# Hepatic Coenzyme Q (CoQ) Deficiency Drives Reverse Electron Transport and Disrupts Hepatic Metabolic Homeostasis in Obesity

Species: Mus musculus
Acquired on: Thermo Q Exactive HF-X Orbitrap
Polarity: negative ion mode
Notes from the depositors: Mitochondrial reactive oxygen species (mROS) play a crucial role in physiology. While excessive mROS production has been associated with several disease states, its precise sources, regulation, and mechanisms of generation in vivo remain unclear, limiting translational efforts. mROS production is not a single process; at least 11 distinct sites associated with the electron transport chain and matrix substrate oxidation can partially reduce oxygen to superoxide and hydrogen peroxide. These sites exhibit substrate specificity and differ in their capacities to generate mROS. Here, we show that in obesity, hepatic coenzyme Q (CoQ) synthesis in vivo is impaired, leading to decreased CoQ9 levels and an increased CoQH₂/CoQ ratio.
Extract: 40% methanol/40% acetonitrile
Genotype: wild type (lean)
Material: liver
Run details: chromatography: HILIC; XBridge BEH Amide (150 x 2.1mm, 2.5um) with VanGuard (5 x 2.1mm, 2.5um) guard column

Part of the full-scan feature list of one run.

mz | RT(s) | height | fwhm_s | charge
447.005 | 538 | 6.4e4 | 5 | -
432.981 | 538 | 6.2e4 | 7 | -
566.955 | 538 | 3.4e4 | 5 | -
157.087 | 538 | 3.2e4 | 64 | -
296.973 | 538 | 3.2e4 | 7 | -
216.946 | 538 | 2.4e4 | 29 | -
178.986 | 538 | 2.0e4 | 17 | -
145.014 | 538 | 1.8e4 | 9 | -
487.992 | 538 | 1.8e4 | 14 | -
335.013 | 539 | 1.8e5 | 8 | -
328.957 | 539 | 1.8e5 | 9 | -
191.020 | 539 | 1.7e5 | 5 | -
290.956 | 539 | 1.7e5 | 7 | -
348.909 | 539 | 1.7e5 | 4 | -
537.015 | 539 | 1.4e5 | 5 | -
386.984 | 539 | 1.3e5 | 7 | -
98.956 | 539 | 1.2e5 | 7 | -
462.970 | 539 | 1.1e5 | 5 | -
344.972 | 539 | 1.0e5 | 7 | -
558.998 | 539 | 1.0e5 | 5 | -
484.952 | 539 | 8.7e4 | 5 | -
261.002 | 539 | 7.7e4 | 6 | -
408.966 | 539 | 6.2e4 | 7 | -
249.983 | 539 | 5.5e4 | 4 | -
312.938 | 539 | 5.2e4 | 7 | -
152.996 | 539 | 4.3e4 | 7 | -
656.966 | 539 | 3.9e4 | 8 | -
468.987 | 539 | 3.8e4 | 7 | -
250.981 | 539 | 3.8e4 | 8 | -
506.933 | 539 | 3.6e4 | 5 | -
331.906 | 539 | 3.6e4 | 9 | -
174.937 | 539 | 3.4e4 | 7 | -
493.101 | 539 | 3.4e4 | 5 | -
490.969 | 539 | 2.9e4 | 7 | -
425.081 | 539 | 2.0e4 | 13 | -
168.991 | 541 | 1.9e5 | 7 | -
118.942 | 541 | 8.4e4 | 8 | -
422.949 | 541 | 7.9e4 | 5 | -
246.968 | 541 | 6.8e4 | 7 | -
200.945 | 541 | 4.6e4 | 9 | -
194.928 | 541 | 3.8e4 | 7 | -
254.949 | 541 | 2.6e4 | 5 | -
178.963 | 541 | 2.5e4 | 5 | -
157.051 | 541 | 2.4e4 | 29 | -
276.931 | 541 | 2.3e4 | 8 | -
165.019 | 542 | 2.1e5 | 7 | -
121.030 | 542 | 2.0e5 | 52 | 1
90.971 | 542 | 1.4e5 | 30 | -
304.061 | 542 | 1.3e5 | 14 | 1
196.994 | 542 | 1.3e5 | 5 | -
135.019 | 542 | 3.4e4 | 21 | -
175.061 | 542 | 2.4e4 | 18 | -
187.061 | 542 | 2.2e4 | 44 | -
343.091 | 543 | 9.8e4 | 6 | -
343.069 | 543 | 3.0e4 | 10 | -
189.077 | 543 | 2.0e4 | 8 | -
562.036 | 544 | 1.4e5 | 6 | 1
99.972 | 544 | 1.4e5 | 5 | -
834.118 | 544 | 1.0e5 | 5 | -
760.072 | 544 | 7.7e4 | 6 | -
856.100 | 544 | 6.6e4 | 5 | -
724.078 | 544 | 5.7e4 | 6 | -
83.025 | 544 | 4.8e4 | 172 | -
404.918 | 544 | 4.4e4 | 5 | -
466.901 | 544 | 3.3e4 | 10 | -
292.936 | 544 | 2.5e4 | 9 | -
100.968 | 546 | 2.0e5 | 5 | -
253.039 | 546 | 1.9e5 | 5 | -
330.952 | 546 | 1.8e5 | 5 | -
645.079 | 546 | 1.6e5 | 5 | -
470.892 | 546 | 1.6e5 | 5 | -
156.997 | 546 | 1.3e5 | 10 | -
388.924 | 546 | 1.3e5 | 5 | -
410.926 | 546 | 1.3e5 | 5 | -
78.966 | 546 | 1.0e5 | 12 | -
145.051 | 546 | 9.6e4 | 8 | -
372.909 | 546 | 9.4e4 | 4 | -
468.897 | 546 | 7.5e4 | 5 | -
758.092 | 546 | 6.8e4 | 5 | -
645.581 | 546 | 5.4e4 | 5 | -
374.904 | 546 | 5.1e4 | 6 | -
262.909 | 546 | 4.6e4 | 5 | -
328.937 | 546 | 3.8e4 | 5 | -
548.869 | 546 | 3.8e4 | 6 | -
111.020 | 546 | 3.4e4 | 5 | -
268.916 | 546 | 3.4e4 | 7 | -
332.949 | 546 | 3.1e4 | 4 | -
504.918 | 546 | 2.9e4 | 9 | -
259.917 | 546 | 1.9e4 | 5 | -
158.993 | 547 | 1.9e5 | 9 | -
158.939 | 547 | 1.7e5 | 8 | -
258.918 | 547 | 1.3e5 | 8 | -
200.893 | 547 | 1.3e5 | 10 | -
198.897 | 547 | 1.2e5 | 9 | -
242.903 | 547 | 1.2e5 | 8 | -
260.914 | 547 | 1.1e5 | 6 | -
298.879 | 547 | 1.0e5 | 8 | -
181.940 | 547 | 9.4e4 | 8 | -
241.907 | 547 | 9.2e4 | 8 | -
380.847 | 547 | 8.1e4 | 6 | -
277.874 | 547 | 8.0e4 | 9 | -
300.874 | 547 | 7.4e4 | 5 | -
278.870 | 547 | 7.4e4 | 8 | -
274.105 | 547 | 7.0e4 | 5 | -
322.877 | 547 | 6.4e4 | 6 | -
182.938 | 547 | 5.7e4 | 9 | -
284.914 | 547 | 5.5e4 | 5 | -
704.043 | 547 | 4.9e4 | 5 | -
390.944 | 547 | 4.2e4 | 6 | -
710.061 | 547 | 4.0e4 | 6 | -
160.934 | 547 | 3.3e4 | 8 | -
224.948 | 547 | 3.1e4 | 8 | -
142.979 | 547 | 2.9e4 | 8 | -
202.982 | 547 | 2.6e4 | 9 | -
181.917 | 547 | 2.3e4 | 27 | -
320.056 | 547 | 1.9e4 | 32 | -
376.856 | 548 | 1.9e5 | 6 | 1
298.933 | 548 | 1.6e5 | 8 | -
374.860 | 548 | 1.4e5 | 7 | 1
156.943 | 548 | 1.3e5 | 10 | -
317.922 | 548 | 1.1e5 | 9 | -
177.949 | 548 | 1.0e5 | 12 | -
650.038 | 548 | 1.0e5 | 5 | -
372.863 | 548 | 8.0e4 | 8 | -
290.903 | 548 | 7.6e4 | 8 | -
256.922 | 548 | 7.4e4 | 9 | -
296.883 | 548 | 7.2e4 | 8 | -
195.914 | 548 | 5.7e4 | 13 | -
254.927 | 548 | 5.6e4 | 7 | -
356.848 | 548 | 5.6e4 | 8 | -
292.900 | 548 | 5.6e4 | 6 | -
297.937 | 548 | 5.4e4 | 8 | -
295.941 | 548 | 5.4e4 | 7 | -
301.908 | 548 | 5.3e4 | 9 | -
319.918 | 548 | 4.8e4 | 6 | -
337.849 | 548 | 4.7e4 | 8 | -
187.906 | 548 | 3.9e4 | 20 | -
436.821 | 548 | 3.9e4 | 6 | -
306.989 | 548 | 3.7e4 | 6 | -
299.912 | 548 | 3.6e4 | 9 | -
100.926 | 548 | 3.5e4 | 28 | -
215.937 | 548 | 2.8e4 | 13 | -
97.976 | 548 | 2.1e4 | 13 | -
201.893 | 548 | 2.0e4 | 8 | -
314.894 | 549 | 1.7e5 | 7 | -
260.952 | 549 | 1.5e5 | 9 | -
312.898 | 549 | 1.2e5 | 16 | 1
134.895 | 549 | 9.5e4 | 18 | -
311.015 | 549 | 9.0e4 | 5 | -
144.916 | 549 | 8.9e4 | 26 | -
235.920 | 549 | 8.9e4 | 7 | -
200.986 | 549 | 7.7e4 | 14 | -
197.901 | 549 | 6.4e4 | 12 | -
262.948 | 549 | 5.3e4 | 8 | -
275.879 | 549 | 5.1e4 | 15 | -
141.921 | 549 | 3.8e4 | 30 | -
159.894 | 549 | 3.7e4 | 8 | -
261.952 | 549 | 3.1e4 | 9 | -
338.930 | 549 | 2.5e4 | 15 | -
258.957 | 549 | 2.4e4 | 15 | -
138.980 | 549 | 2.4e4 | 8 | -
340.926 | 549 | 2.1e4 | 9 | -
147.030 | 551 | 9.4e4 | 17 | -
211.001 | 551 | 5.1e4 | 5 | -
430.834 | 551 | 4.5e4 | 8 | 1
136.892 | 551 | 3.3e4 | 18 | -
260.089 | 551 | 3.0e4 | 4 | -
401.006 | 552 | 1.9e5 | 5 | -
300.049 | 552 | 1.5e5 | 5 | -
420.996 | 552 | 1.1e5 | 5 | -
366.993 | 552 | 7.4e4 | 5 | -
324.026 | 552 | 7.1e4 | 5 | -
448.996 | 552 | 6.7e4 | 5 | -
509.017 | 552 | 6.0e4 | 5 | -
442.978 | 552 | 5.4e4 | 5 | -
503.000 | 552 | 5.1e4 | 5 | -
161.894 | 552 | 3.4e4 | 21 | -
524.981 | 552 | 3.1e4 | 5 | -
265.075 | 552 | 2.3e4 | 36 | -
145.914 | 552 | 2.2e4 | 29 | -
118.927 | 554 | 1.2e5 | 17 | -
179.038 | 554 | 8.5e4 | 139 | -
176.895 | 554 | 6.9e4 | 16 | -
237.953 | 554 | 6.3e4 | 17 | -
168.043 | 554 | 5.9e4 | 7 | -
103.004 | 554 | 5.1e4 | 16 | -
530.998 | 554 | 4.1e4 | 5 | -
351.861 | 554 | 2.6e4 | 10 | -
256.880 | 554 | 2.5e4 | 19 | -
320.850 | 554 | 2.0e4 | 9 | -
97.931 | 554 | 2.0e4 | 23 | -
121.013 | 554 | 1.9e4 | 21 | -
114.934 | 555 | 2.1e5 | 8 | -
238.870 | 555 | 1.9e5 | 16 | -
237.871 | 555 | 1.8e5 | 17 | -
210.029 | 555 | 1.6e5 | 4 | -
273.883 | 555 | 1.6e5 | 21 | -
246.981 | 555 | 9.6e4 | 16 | -
196.904 | 555 | 9.2e4 | 17 | -
100.986 | 555 | 8.8e4 | 72 | -
162.894 | 555 | 8.2e4 | 16 | -
255.881 | 555 | 7.8e4 | 23 | -
160.893 | 555 | 6.1e4 | 17 | -
156.895 | 555 | 5.9e4 | 16 | -
314.930 | 555 | 5.2e4 | 13 | -
164.896 | 555 | 4.1e4 | 15 | -
280.957 | 555 | 4.1e4 | 17 | -
158.893 | 555 | 4.0e4 | 12 | -
318.848 | 555 | 3.8e4 | 12 | -
126.905 | 555 | 2.7e4 | 36 | -
346.929 | 555 | 2.6e4 | 12 | -
218.942 | 555 | 2.6e4 | 17 | -
263.013 | 555 | 2.5e4 | 16 | -
204.904 | 555 | 2.1e4 | 16 | -
214.985 | 555 | 1.9e4 | 40 | -
204.971 | 556 | 1.6e5 | 16 | -
239.872 | 556 | 1.1e5 | 16 | -
242.873 | 556 | 1.0e5 | 16 | -
270.943 | 556 | 7.1e4 | 13 | -
162.960 | 556 | 7.1e4 | 17 | -
286.974 | 556 | 5.4e4 | 10 | -
569.103 | 556 | 5.0e4 | 5 | -
159.894 | 556 | 4.9e4 | 10 | -
228.932 | 556 | 4.2e4 | 12 | -
270.889 | 556 | 3.6e4 | 23 | -
310.935 | 556 | 3.5e4 | 13 | -
174.962 | 556 | 3.2e4 | 13 | -
328.984 | 556 | 3.0e4 | 13 | -
217.072 | 556 | 2.5e4 | 7 | -
362.960 | 556 | 2.4e4 | 17 | -
352.946 | 556 | 2.4e4 | 10 | -
304.918 | 556 | 2.0e4 | 13 | -
294.904 | 556 | 1.8e4 | 8 | -
103.957 | 558 | 1.1e5 | 37 | -
95.980 | 558 | 9.4e4 | 27 | -
451.025 | 558 | 5.9e4 | 5 | -
188.939 | 558 | 5.1e4 | 15 | -
155.947 | 558 | 4.7e4 | 16 | -
391.004 | 558 | 4.5e4 | 5 | -
445.008 | 558 | 3.6e4 | 8 | -
264.926 | 558 | 1.8e4 | 11 | -
193.911 | 558 | 1.8e4 | 15 | -
144.976 | 558 | 1.8e4 | 40 | -
198.990 | 559 | 4.1e4 | 17 | -
197.994 | 559 | 3.6e4 | 15 | -
473.007 | 559 | 2.6e4 | 5 | -
348.037 | 559 | 2.4e4 | 7 | -
210.931 | 559 | 2.0e4 | 12 | -
609.012 | 560 | 1.8e5 | 6 | -
234.872 | 560 | 1.8e5 | 16 | -
236.871 | 560 | 1.0e5 | 16 | -
282.020 | 560 | 1.0e5 | 5 | -
177.903 | 560 | 6.4e4 | 22 | -
630.994 | 560 | 6.0e4 | 5 | -
663.016 | 560 | 5.3e4 | 4 | -
691.016 | 560 | 4.8e4 | 5 | -
274.891 | 560 | 4.4e4 | 23 | -
669.033 | 560 | 4.2e4 | 6 | -
321.130 | 560 | 4.2e4 | 12 | -
292.892 | 560 | 4.0e4 | 16 | -
273.038 | 560 | 3.9e4 | 8 | -
315.849 | 560 | 3.1e4 | 13 | -
563.183 | 560 | 2.9e4 | 12 | -
316.848 | 560 | 2.6e4 | 13 | -
140.986 | 560 | 2.5e4 | 67 | -
184.038 | 560 | 2.5e4 | 6 | -
315.938 | 560 | 2.4e4 | 21 | -
312.850 | 560 | 2.4e4 | 12 | -
221.031 | 560 | 2.4e4 | 9 | -
333.858 | 560 | 2.1e4 | 31 | -
178.984 | 560 | 1.9e4 | 11 | -
232.979 | 562 | 1.3e5 | 13 | -
467.035 | 562 | 1.3e5 | 5 | -
208.935 | 562 | 5.1e4 | 13 | -
292.946 | 562 | 4.7e4 | 16 | -
111.009 | 562 | 4.6e4 | 15 | -
351.868 | 562 | 3.4e4 | 15 | -
243.027 | 562 | 3.2e4 | 5 | -
256.961 | 562 | 3.0e4 | 15 | -
238.878 | 562 | 2.8e4 | 46 | -
503.162 | 562 | 2.8e4 | 12 | -
101.061 | 563 | 1.7e5 | 25 | -
355.088 | 563 | 4.1e4 | 12 | -
136.863 | 563 | 3.5e4 | 9 | -
231.028 | 563 | 3.3e4 | 14 | -
271.057 | 564 | 1.4e5 | 4 | -
88.988 | 564 | 8.6e4 | 4 | -
85.030 | 564 | 8.5e4 | 15 | -
706.990 | 564 | 5.9e4 | 6 | -
189.041 | 564 | 5.5e4 | 12 | -
154.028 | 564 | 5.4e4 | 7 | -
202.946 | 564 | 4.2e4 | 16 | -
129.019 | 565 | 1.6e5 | 14 | -
274.872 | 565 | 1.4e5 | 4 | -
178.884 | 565 | 7.7e4 | 5 | -
270.932 | 565 | 5.1e4 | 6 | -
122.970 | 565 | 4.8e4 | 6 | -
197.895 | 565 | 4.5e4 | 5 | -
209.030 | 565 | 3.5e4 | 12 | -
326.961 | 565 | 2.8e4 | 6 | -
175.947 | 565 | 2.7e4 | 7 | -
248.984 | 565 | 2.7e4 | 12 | -
200.950 | 565 | 2.3e4 | 15 | -
209.009 | 565 | 2.0e4 | 8 | -
168.991 | 565 | 2.0e4 | 15 | -
252.924 | 567 | 1.8e5 | 10 | -
176.936 | 567 | 1.4e5 | 11 | -
234.914 | 567 | 1.2e5 | 8 | -
103.957 | 567 | 1.2e5 | 41 | -
350.861 | 567 | 1.0e5 | 28 | -
254.913 | 567 | 6.7e4 | 7 | -
312.891 | 567 | 6.3e4 | 7 | -
330.902 | 567 | 5.7e4 | 7 | -
358.869 | 567 | 4.5e4 | 8 | -
342.896 | 567 | 4.1e4 | 10 | -
236.023 | 567 | 3.8e4 | 7 | -
198.983 | 567 | 3.2e4 | 12 | -
358.944 | 567 | 3.1e4 | 10 | -
434.864 | 567 | 3.0e4 | 6 | -
171.911 | 567 | 2.7e4 | 9 | -
396.854 | 567 | 2.3e4 | 7 | -
260.976 | 568 | 1.5e5 | 21 | -
282.958 | 568 | 1.2e5 | 24 | -
82.030 | 568 | 1.0e5 | 67 | -
298.932 | 568 | 1.0e5 | 10 | -
336.887 | 568 | 1.0e5 | 8 | -
254.959 | 568 | 9.7e4 | 15 | -
276.941 | 568 | 7.3e4 | 22 | -
314.905 | 568 | 7.3e4 | 8 | -
157.014 | 568 | 6.6e4 | 6 | -
260.892 | 568 | 6.4e4 | 11 | -
198.918 | 568 | 6.0e4 | 10 | -
240.947 | 568 | 5.2e4 | 21 | -
320.913 | 568 | 4.2e4 | 10 | -
194.938 | 568 | 4.1e4 | 15 | -
292.915 | 568 | 3.1e4 | 8 | -
118.952 | 568 | 2.9e4 | 14 | -
456.846 | 568 | 2.9e4 | 8 | -
203.056 | 568 | 2.7e4 | 20 | -
478.828 | 568 | 2.5e4 | 6 | -
278.932 | 568 | 2.2e4 | 19 | -
276.895 | 568 | 2.1e4 | 8 | -
304.940 | 568 | 2.1e4 | 25 | -
80.963 | 568 | 2.0e4 | 12 | -
220.900 | 568 | 1.9e4 | 12 | -
140.987 | 568 | 1.9e4 | 15 | -
306.919 | 568 | 1.9e4 | 22 | -
428.838 | 568 | 1.8e4 | 21 | -
224.916 | 568 | 1.8e4 | 21 | -
200.955 | 570 | 6.7e4 | 25 | -
336.879 | 570 | 3.3e4 | 11 | -
337.000 | 570 | 3.3e4 | 10 | -
418.882 | 570 | 2.7e4 | 12 | -
281.004 | 570 | 2.6e4 | 5 | -
136.962 | 570 | 1.9e4 | 12 | -
424.899 | 570 | 1.8e4 | 6 | -
356.999 | 571 | 6.0e4 | 7 | -
378.981 | 571 | 5.6e4 | 7 | -
96.987 | 571 | 2.5e4 | 14 | -
364.961 | 571 | 2.4e4 | 25 | -
190.973 | 571 | 1.9e4 | 7 | -
341.026 | 573 | 4.7e4 | 8 | -
135.093 | 573 | 2.0e4 | 200 | -
237.989 | 574 | 9.1e4 | 7 | -
217.989 | 574 | 5.9e4 | 7 | -
341.974 | 574 | 5.7e4 | 7 | -
379.930 | 574 | 3.4e4 | 6 | -
303.013 | 574 | 3.1e4 | 6 | -
239.937 | 574 | 3.0e4 | 4 | -
357.948 | 574 | 2.7e4 | 6 | -
142.016 | 574 | 2.1e4 | 7 | -
222.015 | 575 | 2.0e5 | 8 | -
132.982 | 575 | 1.8e5 | 6 | -
275.125 | 575 | 1.5e5 | 7 | -
117.929 | 575 | 1.2e5 | 7 | 1
259.971 | 575 | 1.1e5 | 7 | -
337.082 | 575 | 7.0e4 | 11 | -
304.018 | 575 | 6.3e4 | 7 | -
615.038 | 575 | 3.3e4 | 11 | -
261.073 | 575 | 2.8e4 | 11 | -
161.994 | 575 | 2.7e4 | 6 | -
156.944 | 575 | 2.3e4 | 8 | -
303.935 | 575 | 2.2e4 | 8 | -
298.001 | 575 | 2.1e4 | 7 | -
319.983 | 575 | 2.1e4 | 7 | -
243.997 | 575 | 2.0e4 | 7 | -
95.980 | 576 | 9.0e4 | 6 | -
395.088 | 576 | 5.0e4 | 7 | -
326.000 | 576 | 3.8e4 | 7 | -
629.135 | 578 | 1.8e5 | 6 | 1
146.046 | 578 | 1.6e5 | 8 | -
136.863 | 578 | 6.0e4 | 14 | -
235.954 | 578 | 3.5e4 | 24 | -
651.117 | 578 | 1.8e4 | 6 | -
232.979 | 579 | 1.2e5 | 22 | -
192.043 | 579 | 1.0e5 | 8 | -
334.126 | 579 | 5.8e4 | 10 | -
190.036 | 579 | 3.8e4 | 8 | -
233.924 | 579 | 3.7e4 | 19 | -
204.971 | 581 | 1.1e5 | 21 | -
